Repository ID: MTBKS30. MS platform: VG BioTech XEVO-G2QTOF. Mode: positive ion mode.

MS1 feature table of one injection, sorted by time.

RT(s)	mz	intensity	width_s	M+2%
777	140.957	1.4e2	2	-
777	242.877	1.3e2	2	-
777	254.912	4.0e2	4	-
777	146.979	2.4e2	4	-
777	140.996	1.8e2	2	-
777	144.982	3.6e2	6	-
777	127.970	2.0e2	11	-
778	201.955	2.1e2	1	-
778	111.985	1.9e2	3	-
778	109.024	1.8e2	11	-
778	90.008	1.4e2	7	-
778	154.965	3.0e2	6	-
778	143.041	2.3e2	11	-
778	283.913	2.1e2	8	-
778	137.986	1.8e2	7	-
778	91.501	1.8e2	6	-
778	109.020	1.7e2	8	-
778	142.993	1.2e2	3	-
779	153.011	1.7e2	9	-
779	172.957	1.6e2	8	-
779	158.986	1.3e2	6	-
779	155.989	1.2e2	5	-
779	139.984	3.2e2	10	-
779	180.992	2.1e2	8	-
779	193.930	1.7e2	2	-
779	155.968	1.5e2	3	-
779	152.995	1.2e2	8	-
780	167.984	1.3e2	4	-
780	115.963	1.6e2	17	-
780	125.963	1.3e2	10	-
780	167.463	1.2e2	6	-
780	274.860	1.2e2	7	-
782	183.989	2.8e2	7	-
782	183.963	2.0e2	5	-
782	96.963	1.6e2	6	-
782	219.928	1.5e2	6	-
782	140.949	1.5e2	10	-
783	208.940	1.7e2	11	-
784	159.970	3.0e2	10	-
784	241.875	1.4e2	7	-
784	126.969	3.8e2	5	-
784	98.511	2.6e2	16	-
784	131.928	1.8e2	3	-
784	170.465	1.2e2	8	-
785	183.984	2.6e2	7	-
785	139.965	2.4e2	6	-
785	181.978	2.0e2	7	-
785	200.991	1.7e2	8	-
786	172.953	1.8e2	10	-
786	138.481	1.2e2	8	-
786	186.979	3.0e2	15	-
786	111.983	2.5e2	11	-
786	90.503	1.7e2	6	-
786	155.992	1.2e2	7	-
787	154.963	3.1e2	5	-
787	126.957	1.3e2	3	-
788	96.961	3.1e2	18	-
788	126.973	2.4e2	11	-
788	114.973	2.0e2	7	-
788	242.889	1.6e2	4	-
788	110.523	1.5e2	6	-
788	156.988	1.5e2	3	-
788	137.965	1.3e2	7	-
788	287.892	1.3e2	6	-
788	172.957	1.9e2	4	-
790	154.968	3.3e2	20	-
790	223.986	1.7e2	5	-
791	112.953	2.1e2	6	-
791	156.963	4.0e2	13	-
791	187.957	2.3e2	15	-
791	155.970	1.9e2	6	-
791	142.988	1.3e2	9	-
792	169.965	4.0e2	13	-
792	201.956	1.4e2	3	-
792	97.967	3.0e2	17	-
792	184.965	1.4e2	11	-
793	186.983	2.5e2	5	-
793	96.964	1.7e2	4	-
794	90.507	2.2e2	4	-
794	291.953	1.4e2	7	-
794	111.968	1.4e2	3	-
794	236.942	2.6e2	3	-
794	210.922	1.2e2	8	-
795	258.880	1.8e2	6	-
795	208.943	1.8e2	4	-
795	275.885	1.6e2	4	-
795	200.974	1.2e2	6	-
795	143.038	1.4e2	6	-
796	258.885	2.7e2	21	-
796	287.892	1.8e2	5	-
796	156.966	3.6e2	9	-
796	128.971	1.9e2	10	-
796	131.966	1.3e2	14	-
799	97.971	2.2e2	4	-
799	148.975	1.3e2	10	-
799	89.507	2.7e2	6	-
800	90.508	1.4e2	4	-
800	184.961	1.4e2	4	-
800	202.953	3.1e2	4	-
800	140.995	2.0e2	16	-
800	137.965	1.3e2	6	-
801	163.941	2.2e2	6	-
801	195.989	1.6e2	5	-
801	199.986	3.2e2	8	-
801	130.005	2.5e2	3	-
801	241.883	1.8e2	9	-
801	154.964	1.7e2	13	-
801	131.972	1.2e2	9	-
802	112.961	1.9e2	5	-
802	182.966	1.8e2	4	-
802	145.952	1.8e2	3	-
802	112.954	1.6e2	8	-
802	149.929	1.2e2	14	-
802	193.925	1.2e2	8	-
803	154.967	3.9e2	6	-
803	236.941	1.4e2	6	-
803	180.990	1.4e2	5	-
804	275.888	2.1e2	6	-
804	163.938	1.9e2	5	-
806	118.944	2.8e2	4	-
806	107.950	1.6e2	7	-
807	219.929	1.2e2	4	-
807	153.124	1.3e2	4	-
808	110.017	1.3e2	3	-
808	131.970	1.2e2	4	-
808	130.007	2.1e2	8	-
809	169.975	2.4e2	6	-
809	136.949	1.5e2	5	-
810	171.992	2.9e2	5	-
810	161.965	1.4e2	2	-
810	97.969	3.7e2	5	-
810	183.988	2.0e2	2	-
811	258.884	2.5e2	9	-
811	169.980	1.9e2	3	-
812	130.009	1.8e2	2	-
812	117.934	2.2e2	4	-
812	187.955	2.1e2	6	-
812	153.958	1.4e2	4	-
812	126.970	1.3e2	4	-
813	149.935	1.4e2	5	-
813	163.942	3.2e2	3	-
813	258.889	2.4e2	4	-
815	161.969	2.2e2	12	-
815	131.931	1.3e2	7	-
816	146.937	2.5e2	7	-
816	100.931	1.4e2	10	-
816	158.006	2.2e2	3	-
816	96.960	2.1e2	5	-
817	187.966	2.0e2	5	-
817	186.988	1.7e2	2	-
817	183.986	1.5e2	3	-
817	172.977	1.3e2	4	-
817	136.952	3.7e2	2	-
817	117.933	2.7e2	3	-
817	130.007	2.3e2	2	-
817	97.971	1.8e2	2	-
818	156.965	2.0e2	3	-
818	116.949	1.3e2	3	-
818	145.953	2.0e2	5	-
818	154.970	1.2e2	2	-
818	149.930	1.5e2	2	-
818	193.928	1.4e2	5	-
818	275.885	1.3e2	2	-
819	145.929	3.3e2	4	-
819	154.966	2.6e2	7	-
819	258.886	2.0e2	4	-
819	100.932	1.5e2	2	-
820	187.957	1.2e2	2	-
820	89.939	1.2e2	2	-
820	107.950	3.0e2	9	-
820	241.882	1.7e2	3	-
820	236.940	1.5e2	3	-
820	187.967	1.3e2	2	-
821	241.887	2.6e2	3	-
821	164.947	2.5e2	5	-
821	169.976	2.6e2	3	-
821	153.959	1.6e2	2	-
822	200.973	1.3e2	3	-
822	183.990	1.2e2	3	-
824	202.950	1.4e2	5	-
824	156.962	2.0e2	3	-
824	171.991	1.8e2	3	-
825	106.992	1.3e2	3	-
825	100.937	1.2e2	1	-
825	117.935	3.2e2	9	-
825	187.963	2.4e2	4	-
825	89.939	1.3e2	2	-
826	139.988	1.3e2	1	-
826	160.969	1.2e2	2	-
826	111.970	1.2e2	2	-
826	117.933	3.0e2	2	-
826	131.928	1.5e2	2	-
827	241.881	1.4e2	3	-
827	161.967	2.2e2	3	-
827	201.954	1.6e2	2	-
828	154.990	2.0e2	2	-
829	146.934	3.4e2	4	-
829	158.005	2.3e2	5	-
829	100.930	1.9e2	3	-
829	241.890	1.5e2	6	-
830	143.965	2.0e2	2	-
830	187.962	2.9e2	2	-
830	156.967	2.2e2	2	-
830	164.949	2.6e2	5	-
830	186.976	1.3e2	6	-
831	142.965	1.4e2	4	-
831	154.966	2.8e2	5	-
831	145.929	3.4e2	8	-
831	241.882	2.0e2	6	-
831	280.994	1.4e2	2	-
833	146.937	3.5e2	5	-
833	130.009	1.6e2	4	-
833	89.939	1.3e2	3	-
834	161.966	1.9e2	6	-
834	235.873	1.6e2	4	-
834	140.993	1.3e2	5	-
834	102.014	1.2e2	3	-
834	161.971	1.8e2	5	-
834	154.987	1.3e2	4	-
834	163.964	1.2e2	9	-
834	193.925	1.4e2	6	-
834	246.865	1.2e2	6	-
835	164.951	2.6e2	2	-
836	287.980	1.2e2	3	-
836	263.864	1.5e2	3	-
837	258.886	2.2e2	5	-
837	180.991	1.4e2	1	-
837	131.931	1.3e2	3	-
837	223.064	1.2e2	2	-
837	146.941	2.7e2	3	-
838	186.984	1.5e2	3	-
838	164.947	3.3e2	6	-
838	241.878	1.8e2	2	-
839	154.964	1.5e2	6	-
840	187.962	2.8e2	1	-
840	154.990	1.3e2	6	-
840	156.965	1.7e2	4	-
841	139.960	3.2e2	6	-
841	131.968	1.2e2	9	-
842	107.950	3.1e2	7	-
842	145.954	2.6e2	6	-
842	130.011	1.8e2	4	-
843	158.001	2.1e2	1	-
843	161.969	1.6e2	3	-
844	100.931	2.1e2	2	-
844	158.004	1.8e2	2	-
845	276.898	1.3e2	5	-
845	164.944	1.7e2	2	-
846	145.931	2.2e2	3	-
846	145.957	1.6e2	3	-
847	130.006	1.6e2	4	-
847	164.945	2.2e2	2	-
847	154.987	1.2e2	3	-
848	159.961	2.0e2	5	-
848	187.966	1.5e2	4	-
849	97.969	3.2e2	4	-
849	100.930	1.3e2	5	-
849	117.934	3.0e2	13	-
849	171.994	1.3e2	2	-
850	136.953	2.9e2	5	-
850	156.968	2.4e2	3	-
851	164.948	1.2e2	4	-
851	156.964	1.5e2	6	-
852	184.985	3.2e2	12	-
852	146.933	2.0e2	2	-
852	142.955	1.7e2	3	-
852	128.968	1.4e2	2	-
852	114.970	1.3e2	3	-
853	96.961	1.7e2	5	-
853	154.991	1.2e2	3	-
853	106.991	1.4e2	2	-
853	147.932	1.3e2	3	-
854	146.937	2.6e2	15	-
854	258.890	2.1e2	8	-
854	182.963	2.1e2	8	-
854	241.882	2.0e2	1	-
854	161.973	1.3e2	2	-
855	139.966	1.7e2	2	-
855	134.984	1.3e2	2	-
855	156.961	1.2e2	2	-
855	145.954	1.9e2	5	-
856	149.930	1.2e2	2	-
857	171.993	2.2e2	2	-
857	96.959	1.5e2	3	-
858	187.959	1.8e2	3	-
858	258.884	1.5e2	6	-
858	106.994	1.3e2	2	-
858	117.933	2.9e2	8	-
860	130.007	2.4e2	4	-
861	164.948	1.5e2	11	-
861	161.967	1.4e2	4	-
861	182.963	1.7e2	6	-
861	145.953	1.6e2	3	-
861	169.978	1.5e2	4	-
861	96.961	1.5e2	4	-
862	241.884	1.3e2	4	-
862	131.968	1.3e2	5	-
862	275.888	1.6e2	2	-
862	159.962	3.6e2	2	-
863	130.011	1.8e2	3	-
863	187.962	1.2e2	2	-
863	146.936	2.8e2	3	-
863	154.990	1.6e2	3	-
863	136.952	2.7e2	3	-
863	158.003	2.3e2	3	-
864	117.932	2.9e2	1	-
864	263.859	1.4e2	2	-
864	158.001	3.6e2	9	-
864	130.007	2.4e2	2	-
864	235.868	1.6e2	3	-
864	171.989	1.4e2	2	-
864	291.947	1.3e2	2	-
864	89.937	1.6e2	2	-
864	169.977	1.5e2	3	-
865	171.996	1.3e2	2	-
865	154.968	1.7e2	3	-
865	153.128	1.3e2	2	-
866	107.950	3.4e2	6	-
866	136.956	1.6e2	5	-
867	145.927	3.3e2	5	-
867	117.935	3.8e2	8	-
867	184.964	1.5e2	4	-
867	112.956	1.2e2	3	-
868	161.973	1.2e2	9	-
868	156.966	2.4e2	5	-
870	156.959	1.6e2	3	-
870	149.928	1.5e2	5	-
870	281.051	1.2e2	5	-
871	159.964	3.8e2	2	-
871	107.953	2.2e2	5	-
872	128.970	1.4e2	1	-
872	146.937	2.3e2	3	-
872	145.929	3.3e2	7	-
873	130.007	1.7e2	1	-
873	106.991	1.3e2	1	-
873	117.938	2.5e2	3	-
873	97.968	2.4e2	6	-
873	145.954	2.2e2	1	-
873	154.967	1.4e2	1	-
873	159.971	3.2e2	2	-
873	136.947	1.8e2	4	-
874	171.991	2.2e2	6	-
874	136.952	2.3e2	4	-
874	184.962	1.5e2	3	-
874	184.985	3.1e2	2	-
874	187.959	1.2e2	8	-
875	186.981	1.7e2	3	-
875	275.892	1.3e2	3	-
875	117.929	1.2e2	2	-
875	114.967	1.2e2	4	-
877	186.980	1.7e2	3	-
877	146.938	1.4e2	5	-
877	223.063	1.2e2	3	-
877	258.886	2.0e2	4	-
877	182.963	1.4e2	5	-
877	112.955	1.4e2	3	-
877	102.011	1.3e2	5	-
879	171.996	1.2e2	4	-
879	161.968	1.7e2	4	-
879	146.931	1.6e2	3	-
879	153.128	1.2e2	3	-
880	89.941	1.4e2	2	-
881	169.980	1.7e2	3	-
881	145.931	3.1e2	3	-
881	169.973	1.5e2	11	-
881	145.957	1.3e2	6	-
882	97.968	2.6e2	3	-
882	100.932	1.2e2	4	-
882	156.965	1.4e2	2	-
882	145.954	2.2e2	2	-
882	147.929	1.3e2	2	-
882	186.981	1.3e2	2	-
882	164.948	1.3e2	9	-
883	184.984	3.0e2	8	-
883	153.126	1.4e2	1	-
883	96.961	3.4e2	2	-
883	156.967	2.3e2	3	-
883	130.009	2.1e2	6	-
884	187.957	1.7e2	4	-
884	149.931	1.7e2	5	-
885	139.963	3.8e2	3	-
885	186.977	1.3e2	2	-
885	145.952	1.4e2	6	-
886	158.002	3.1e2	9	-
886	199.987	1.5e2	3	-
888	143.960	3.2e2	6	-
888	154.962	1.2e2	3	-
888	136.950	1.9e2	9	-
888	156.962	1.3e2	3	-
889	97.969	2.4e2	4	-
890	146.938	1.8e2	4	-
891	156.965	1.8e2	3	-
891	184.988	2.9e2	3	-
891	142.963	2.0e2	4	-
891	158.000	1.8e2	3	-
891	169.975	1.5e2	4	-
891	186.976	1.4e2	2	-
891	146.934	1.3e2	2	-
891	182.988	3.1e2	4	-
891	241.883	1.4e2	1	-
892	182.960	1.3e2	4	-
892	158.004	3.3e2	8	-
892	96.959	1.8e2	3	-
893	145.958	1.2e2	4	-
894	97.966	3.1e2	1	-
894	156.964	2.6e2	6	-
894	171.989	1.9e2	2	-
895	117.935	3.9e2	5	-
897	184.987	2.1e2	5	-
897	161.971	1.9e2	4	-
897	114.970	1.2e2	3	-
898	96.962	1.6e2	6	-
899	275.887	1.4e2	2	-
